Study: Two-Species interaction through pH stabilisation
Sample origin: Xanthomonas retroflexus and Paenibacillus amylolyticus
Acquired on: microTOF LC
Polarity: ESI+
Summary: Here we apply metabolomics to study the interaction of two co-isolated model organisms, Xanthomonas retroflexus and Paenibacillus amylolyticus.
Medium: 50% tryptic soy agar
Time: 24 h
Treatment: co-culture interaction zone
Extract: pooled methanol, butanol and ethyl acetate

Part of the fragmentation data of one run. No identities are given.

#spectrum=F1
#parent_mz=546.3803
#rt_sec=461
121.0674 (0.211),
133.0888 (0.066),
147.0829 (0.075),
163.1111 (0.076),
165.0928 (0.255),
177.1200 (0.064),
207.1408 (0.054),
209.1184 (0.151),
247.2071 (1.000),
248.2117 (0.149),
273.2242 (0.047),
291.2332 (0.626),
292.2382 (0.136),
403.2307 (0.073)
//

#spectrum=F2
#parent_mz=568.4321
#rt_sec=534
102.0939 (0.061),
311.2966 (0.336),
312.2983 (0.055),
368.3538 (1.000),
369.3542 (0.308),
370.3553 (0.063),
394.3640 (0.051)
//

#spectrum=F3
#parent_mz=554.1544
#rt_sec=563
207.0339 (0.351),
208.0363 (0.084),
223.0663 (0.827),
224.0660 (0.185),
225.0470 (1.000),
226.0458 (0.141),
267.0030 (0.377),
281.0533 (0.465),
282.0532 (0.160),
283.0419 (0.088),
285.0119 (0.598),
286.0128 (0.156),
299.0625 (0.983),
300.0652 (0.183),
301.0608 (0.128),
355.0711 (0.834),
356.0708 (0.295),
357.0673 (0.194)
//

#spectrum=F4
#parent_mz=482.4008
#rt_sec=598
128.0711 (0.058),
138.1314 (0.072),
144.0701 (0.083),
166.1262 (0.055),
184.1371 (0.309),
212.1293 (0.076),
436.4156 (1.000),
437.4173 (0.298),
438.4218 (0.066)
//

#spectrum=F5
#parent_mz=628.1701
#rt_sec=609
207.0350 (0.112),
223.0651 (0.451),
224.0656 (0.087),
225.0461 (0.339),
226.0459 (0.063),
267.0004 (0.264),
281.0523 (0.257),
282.0529 (0.068),
285.0105 (0.388),
286.0121 (0.085),
299.0629 (0.468),
300.0640 (0.108),
341.0178 (0.166),
355.0706 (1.000),
356.0702 (0.322),
357.0674 (0.166),
359.0287 (0.262),
371.1010 (0.064)
//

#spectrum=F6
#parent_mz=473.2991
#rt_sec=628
173.0402 (0.020),
249.0706 (0.258),
250.0725 (0.049),
305.1325 (0.580),
306.1379 (0.122),
361.1939 (1.000),
362.1964 (0.190),
363.2015 (0.031),
417.2563 (0.083),
418.2594 (0.029)
//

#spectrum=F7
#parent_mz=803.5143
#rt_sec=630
189.0222 (0.013),
301.1425 (0.127),
302.1476 (0.017),
413.2675 (1.000),
414.2695 (0.226),
415.2726 (0.034)
//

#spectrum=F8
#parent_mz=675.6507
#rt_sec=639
97.1021 (0.036),
114.0940 (0.040),
128.1099 (0.035),
135.1204 (0.037),
149.1340 (0.036),
212.2044 (0.033),
240.2328 (0.061),
254.2520 (0.048),
268.2635 (0.065),
282.2806 (0.044),
303.3076 (0.264),
304.3113 (0.061),
321.3170 (0.370),
322.3203 (0.087),
338.3447 (1.000),
339.3470 (0.257),
340.3517 (0.037),
537.4872 (0.059)
//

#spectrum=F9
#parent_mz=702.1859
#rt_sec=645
207.0349 (0.101),
223.0655 (0.368),
225.0468 (0.292),
267.0014 (0.203),
281.0529 (0.310),
282.0532 (0.081),
285.0116 (0.331),
299.0635 (0.503),
300.0649 (0.141),
341.0191 (0.279),
342.0185 (0.078),
355.0716 (1.000),
356.0724 (0.324),
357.0677 (0.160),
359.0309 (0.366),
360.0306 (0.104),
371.1027 (0.093),
429.0892 (0.131)
//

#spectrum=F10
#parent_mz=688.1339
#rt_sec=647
149.0458 (0.099),
223.0661 (0.417),
225.0471 (0.353),
267.0019 (0.323),
281.0538 (0.188),
285.0114 (0.464),
286.0140 (0.135),
299.0650 (0.332),
341.0190 (0.458),
342.0179 (0.181),
343.0171 (0.130),
355.0716 (1.000),
356.0724 (0.457),
357.0684 (0.275),
359.0314 (0.748),
360.0282 (0.200),
361.0274 (0.164),
429.0878 (0.112)
//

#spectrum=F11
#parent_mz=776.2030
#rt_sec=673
223.0658 (0.232),
225.0479 (0.136),
267.0030 (0.134),
281.0542 (0.231),
282.0536 (0.062),
285.0121 (0.190),
299.0640 (0.396),
300.0647 (0.099),
341.0200 (0.198),
342.0213 (0.060),
355.0723 (1.000),
356.0724 (0.288),
357.0686 (0.152),
359.0308 (0.285),
360.0316 (0.084),
361.0271 (0.058),
371.1036 (0.113),
429.0883 (0.137)
//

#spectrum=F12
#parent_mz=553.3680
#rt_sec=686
263.1988 (0.052),
264.2069 (0.015),
312.1724 (0.023),
313.1832 (1.000),
314.1846 (0.179),
315.1792 (0.050)
//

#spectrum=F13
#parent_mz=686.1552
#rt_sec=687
207.0356 (0.159),
223.0655 (0.567),
224.0663 (0.115),
225.0468 (0.439),
267.0013 (0.167),
281.0539 (0.388),
282.0528 (0.129),
285.0119 (0.256),
297.0812 (0.102),
299.0640 (0.707),
300.0655 (0.211),
301.0599 (0.109),
341.0210 (0.107),
355.0722 (1.000),
356.0725 (0.355),
357.0690 (0.187),
359.0295 (0.118),
429.0879 (0.113)
//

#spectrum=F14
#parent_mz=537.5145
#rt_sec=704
281.2995 (0.127),
282.2812 (1.000),
283.2838 (0.146),
299.3075 (0.157),
300.3034 (0.044)
//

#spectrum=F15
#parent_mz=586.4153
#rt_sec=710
282.1633 (0.028),
286.1598 (0.018),
306.1263 (0.056),
324.2094 (0.017),
342.2258 (0.017),
362.1902 (0.145),
363.1922 (0.024),
418.2516 (0.382),
419.2526 (0.114),
420.2550 (0.018),
474.3130 (1.000),
475.3157 (0.320),
476.3180 (0.050),
530.3762 (0.317),
531.3797 (0.108),
532.3802 (0.024)
//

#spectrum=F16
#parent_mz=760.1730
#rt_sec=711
207.0353 (0.092),
223.0658 (0.495),
224.0659 (0.089),
225.0474 (0.288),
267.0016 (0.166),
281.0530 (0.339),
282.0542 (0.085),
285.0117 (0.233),
297.0822 (0.080),
299.0640 (0.572),
300.0642 (0.141),
341.0183 (0.109),
355.0716 (1.000),
356.0732 (0.309),
357.0692 (0.163),
359.0319 (0.157),
371.1028 (0.101),
429.0881 (0.120)
//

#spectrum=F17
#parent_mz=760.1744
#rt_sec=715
207.0365 (0.085),
223.0647 (0.390),
224.0658 (0.088),
225.0471 (0.210),
267.0015 (0.136),
281.0528 (0.428),
282.0499 (0.120),
285.0117 (0.194),
299.0639 (0.699),
300.0646 (0.121),
301.0621 (0.108),
341.0199 (0.088),
355.0719 (1.000),
356.0711 (0.250),
357.0685 (0.150),
359.0331 (0.170),
371.1032 (0.132),
429.0870 (0.126)
//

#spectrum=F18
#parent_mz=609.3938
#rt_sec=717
369.2110 (0.820),
441.2300 (1.000),
442.2345 (0.402)
//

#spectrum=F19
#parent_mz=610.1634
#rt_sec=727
147.0686 (0.111),
149.0468 (0.192),
167.0563 (0.120),
221.0876 (0.327),
239.0975 (0.327),
267.0039 (0.408),
281.0534 (0.244),
285.0126 (0.469),
299.0628 (0.450),
300.0633 (0.109),
344.9755 (0.102),
355.0719 (1.000),
356.0727 (0.415),
357.0683 (0.203),
400.9874 (0.198),
401.9869 (0.096),
415.0381 (0.117),
418.9971 (0.116)
//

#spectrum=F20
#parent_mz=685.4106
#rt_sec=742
496.2750 (0.579),
497.2729 (0.575),
553.3285 (1.000)
//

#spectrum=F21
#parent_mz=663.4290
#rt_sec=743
383.1430 (0.129),
439.2049 (0.406),
440.2099 (0.085),
495.2656 (1.000),
496.2677 (0.322),
551.3272 (0.581),
552.3356 (0.157),
607.3867 (0.162),
608.3941 (0.080)
//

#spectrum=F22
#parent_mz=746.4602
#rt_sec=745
383.1424 (0.146),
439.2048 (0.275),
440.2068 (0.087),
495.2645 (1.000),
496.2712 (0.217),
551.3276 (1.000),
552.3301 (0.344),
553.3358 (0.081),
607.3889 (0.660),
608.3918 (0.187),
663.4563 (0.180),
664.4575 (0.050)
//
